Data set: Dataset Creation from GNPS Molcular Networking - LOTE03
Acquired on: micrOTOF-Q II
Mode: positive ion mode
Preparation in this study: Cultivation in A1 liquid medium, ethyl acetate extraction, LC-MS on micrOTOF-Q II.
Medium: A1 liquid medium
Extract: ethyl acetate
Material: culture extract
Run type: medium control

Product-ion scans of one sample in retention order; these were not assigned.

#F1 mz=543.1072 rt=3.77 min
mz                RelativeIntensity
-----------------------------------
115.0384          60
136.0610          97
267.0763          178
268.1060          66
279.0687          62
297.1058          307
298.1092          214
299.0238          77
299.1062          135
300.1326          113
301.0627          77
302.1820          81
317.0230          202
319.0306          166
340.0518          132
427.0762          99
479.1131          291
543.1082          999

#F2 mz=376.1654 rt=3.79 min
mz                RelativeIntensity
-----------------------------------
100.1226          60
103.0520          87
106.9559          51
107.0531          327
110.0886          56
118.0731          45
120.0789          47
122.0650          53
136.1100          61
146.0573          44
271.1871          51
324.1057          46
333.9717          44
341.1464          46
356.1348          46
357.1428          52
374.1198          135
376.1609          999

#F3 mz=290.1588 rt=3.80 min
mz                RelativeIntensity
-----------------------------------
91.0516           64
97.0779           73
98.0629           204
99.0825           66
107.0679          54
111.0510          96
113.0279          56
117.0810          37
118.0423          54
121.0279          43
125.0719          999
126.0714          63
153.1311          43
158.1134          76
181.1119          201
246.0928          54
270.1724          56
288.1422          91

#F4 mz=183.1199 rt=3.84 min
mz                RelativeIntensity
-----------------------------------
91.0504           272
92.0541           263
95.0705           272
96.9934           291
98.0589           309
99.0766           136
100.0729          999
107.0463          272
109.1027          436
118.0639          345
125.0686          400
130.1543          345
137.0585          418
151.0776          327
154.1199          363

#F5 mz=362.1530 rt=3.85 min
mz                RelativeIntensity
-----------------------------------
103.0593          489
113.0250          554
118.0902          467
120.0803          749
187.0919          521
230.0952          738
271.1367          391
273.0555          423
275.0207          630
283.1336          402
293.0287          999
316.0215          413
317.0429          521
327.1049          413
328.1138          663
343.1326          434
346.1111          391
347.0603          423

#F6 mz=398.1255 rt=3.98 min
mz                RelativeIntensity
-----------------------------------
107.0742          378
110.0997          364
121.0614          328
125.0689          300
130.0720          328
144.0823          364
264.1000          400
268.0874          321
271.0843          999
272.1053          314
301.0789          342
302.2115          300
303.0867          292
308.1059          300
316.1092          727
362.1048          357
380.1219          571
396.1935          335

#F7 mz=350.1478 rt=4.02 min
mz                RelativeIntensity
-----------------------------------
102.1244          25
107.0793          41
119.0345          33
122.0530          27
124.0381          31
124.0803          25
133.0618          30
160.0609          111
200.0914          39
212.7867          25
218.1051          41
276.0544          25
300.1522          29
315.0752          25
332.0515          32
334.1014          60
348.1464          65
350.1514          999

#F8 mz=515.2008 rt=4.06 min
mz                RelativeIntensity
-----------------------------------
136.0670          310
258.0944          71
264.1114          76
267.0934          156
268.1047          334
269.1014          999
270.1099          357
272.1240          66
276.0847          97
291.1092          67
308.1714          89
328.0715          89
332.0702          72
339.0129          67
340.0229          69
391.0599          72
498.0616          81
512.2186          123

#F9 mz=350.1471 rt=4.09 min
mz                RelativeIntensity
-----------------------------------
111.9808          154
119.0519          147
123.0585          157
160.0546          168
198.9241          140
266.0939          127
272.1366          157
273.1043          127
282.0668          168
284.0588          123
306.1326          150
317.1032          140
319.0370          226
322.1540          127
324.0015          127
331.1110          164
334.0948          140
350.1508          999

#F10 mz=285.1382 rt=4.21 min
mz                RelativeIntensity
-----------------------------------
93.0442           93
96.0113           37
103.0578          90
106.0716          41
107.0862          37
108.0438          37
110.0728          233
111.0823          41
119.0833          39
129.0653          54
130.0689          106
131.0699          39
136.0655          55
138.0567          63
156.0441          39
257.1214          57
267.0895          61
285.1359          999

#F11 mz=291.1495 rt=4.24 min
mz                RelativeIntensity
-----------------------------------
91.0533           685
100.0746          418
103.0529          523
104.0571          535
105.0694          418
107.0459          999
108.0782          430
109.0263          557
110.0485          383
119.0312          442
128.0675          476
133.9742          372
134.0618          465
253.1121          488
261.1237          593
272.0897          628
274.1053          465
289.1096          802

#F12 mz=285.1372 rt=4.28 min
mz                RelativeIntensity
-----------------------------------
91.0489           35
93.0427           54
103.0528          136
110.0696          203
111.0805          34
115.0469          20
119.0327          20
120.0917          50
121.0880          37
130.0560          40
131.0763          33
133.0784          24
257.1403          41
258.1398          46
268.1150          39
269.1403          76
270.1042          24
285.1340          999

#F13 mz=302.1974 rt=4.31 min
mz                RelativeIntensity
-----------------------------------
91.0622           56
95.0762           57
99.0411           58
100.0761          73
102.0879          123
109.0462          54
117.0531          65
125.0781          72
128.0456          64
130.0688          96
132.0700          53
136.0657          79
149.1037          60
285.1074          112
286.0941          85
287.2244          83
300.1539          81
302.1978          999

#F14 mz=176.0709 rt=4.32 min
mz                RelativeIntensity
-----------------------------------
89.9967           56
94.0512           119
99.0061           209
102.0473          611
103.0547          999
104.0658          261
106.0525          287
118.0470          168
119.0564          157
128.0688          127
129.0787          171
130.0716          727
131.0766          205
146.1007          119
151.0872          116
158.0698          354

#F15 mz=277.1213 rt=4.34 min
mz                RelativeIntensity
-----------------------------------
91.0524           119
93.0593           40
97.0325           46
98.0526           48
103.0521          26
107.0510          999
108.0462          99
114.0493          51
116.0486          25
118.0641          38
119.0499          49
123.0727          25
125.0688          51
126.0406          23
136.0750          67
145.0893          25
261.0988          51
277.1201          697

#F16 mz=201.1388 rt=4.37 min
mz                RelativeIntensity
-----------------------------------
89.0400           54
95.0632           67
96.0367           60
99.0564           45
103.0510          45
105.0660          54
108.0663          68
112.0285          47
114.0897          126
115.0566          180
116.0578          79
117.0489          56
123.0803          999
124.0827          56
128.0488          43
143.0793          81
156.0708          44
173.1278          49

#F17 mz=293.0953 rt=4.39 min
mz                RelativeIntensity
-----------------------------------
79.0530           68
93.0507           70
98.0528           63
99.0473           58
112.0543          70
117.9397          63
120.0507          60
121.0269          140
122.0797          56
130.0766          111
151.0338          70
257.1187          58
262.0927          221
263.0958          684
264.0999          169
274.1862          62
277.1180          200
291.1428          999

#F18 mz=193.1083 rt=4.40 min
mz                RelativeIntensity
-----------------------------------
83.0461           555
91.0526           833
92.0563           389
96.9561           411
98.0624           522
102.0455          433
104.0846          411
105.0670          766
107.0752          522
108.0636          577
110.1018          389
112.1084          389
117.0557          366
118.0557          999
121.0650          455
130.0884          577
134.0946          411
176.0949          488

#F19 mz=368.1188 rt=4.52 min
mz                RelativeIntensity
-----------------------------------
91.0501           573
101.0267          552
105.0331          552
110.0510          573
121.0721          864
136.0606          708
201.1322          541
268.0976          614
281.1263          469
288.1625          469
297.0427          666
307.0998          854
308.0666          718
323.1285          968
334.1062          479
334.2304          562
350.1113          999
366.1523          947

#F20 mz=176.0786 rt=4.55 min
mz                RelativeIntensity
-----------------------------------
93.0521           85
94.0702           44
95.0884           96
102.0437          137
103.0535          779
103.9015          65
105.0436          124
106.0549          85
117.0551          46
118.0502          104
118.0942          69
119.0587          69
128.0519          93
129.0564          148
130.0687          999
131.0681          120
139.0935          59
159.0610          98

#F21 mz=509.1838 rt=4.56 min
mz                RelativeIntensity
-----------------------------------
105.0700          212
107.0428          201
137.0980          197
264.0788          189
277.1334          759
281.0923          464
282.1303          205
283.0910          228
284.1303          216
285.1253          999
289.9793          240
293.0545          240
299.1055          252
314.1321          193
408.0984          208
451.1113          256
477.1791          216
509.1852          440

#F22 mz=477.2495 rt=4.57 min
mz                RelativeIntensity
-----------------------------------
94.0508           87
113.0703          95
123.0906          108
139.0791          101
258.0569          110
265.0676          133
277.1221          999
278.1247          232
279.1173          85
284.1107          97
285.0840          89
301.1125          165
325.1453          103
402.1873          93
413.1078          87
415.2146          99
435.1193          91
457.1404          87

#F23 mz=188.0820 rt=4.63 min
mz                RelativeIntensity
-----------------------------------
94.0691           117
97.0087           999
99.0210           285
100.0786          49
103.0602          73
105.0561          87
106.0641          316
107.0737          196
111.0384          54
112.0362          53
113.0581          53
116.0563          58
130.0707          88
138.0340          153
139.0403          135
140.0495          95
152.0515          45
170.0706          199

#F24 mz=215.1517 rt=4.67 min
mz                RelativeIntensity
-----------------------------------
92.0445           398
93.0533           296
94.0674           351
100.0232          268
101.0729          703
108.0634          472
111.0531          500
113.1029          999
115.0581          916
125.1063          361
126.1010          574
130.0628          342
137.0865          342
141.1010          675
143.0642          314
169.1434          537
183.0818          342
213.1460          472

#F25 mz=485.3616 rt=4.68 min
mz                RelativeIntensity
-----------------------------------
102.0880          109
107.0492          57
108.0715          57
114.1099          78
136.0625          98
260.1168          75
268.1044          68
277.1185          143
278.1129          75
284.9885          86
290.1013          70
298.0937          259
327.1284          59
354.1221          79
355.1198          96
412.1503          74
477.2864          61
485.3609          999

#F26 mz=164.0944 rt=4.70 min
mz                RelativeIntensity
-----------------------------------
92.9258           96
95.0390           27
96.0326           30
103.0517          211
104.0461          90
105.0734          999
106.0670          105
118.0604          147
120.0698          99
121.0444          205
149.1354          132

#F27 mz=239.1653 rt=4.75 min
mz                RelativeIntensity
-----------------------------------
91.0479           599
97.0369           240
103.0564          999
104.0433          232
105.0678          384
107.0563          288
107.9958          232
108.0627          416
109.0764          200
111.0585          296
115.0714          312
119.0751          208
121.0649          392
124.0381          304
131.0716          224
133.0907          304
169.1009          256
179.0544          352

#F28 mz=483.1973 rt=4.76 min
mz                RelativeIntensity
-----------------------------------
98.0579           201
102.0884          189
136.0590          381
296.7390          172
298.1049          245
314.0800          201
392.1213          186
410.1162          175
412.1434          804
413.1597          999
414.1529          230
435.1612          306
436.1604          565
437.1838          230
438.1677          335
439.1662          361
480.2152          215
481.2021          370

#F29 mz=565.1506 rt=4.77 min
mz                RelativeIntensity
-----------------------------------
136.0669          240
275.0085          116
298.0978          999
299.0981          206
300.0967          199
320.0841          136
349.0865          168
350.1588          120
351.1009          154
352.0599          136
353.1060          188
369.1100          120
378.0782          156
392.1432          145
397.1376          145
398.0204          116
452.1671          120
522.1389          215

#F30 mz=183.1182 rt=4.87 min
mz                RelativeIntensity
-----------------------------------
93.0497           150
94.0757           223
95.0702           218
97.9708           373
100.0734          184
108.1082          218
109.0850          242
113.9757          63
114.0933          136
115.8680          63
119.0658          170
121.0769          495
122.0824          199
123.0970          999
135.0970          427
136.0854          121
137.1220          179
138.0091          209
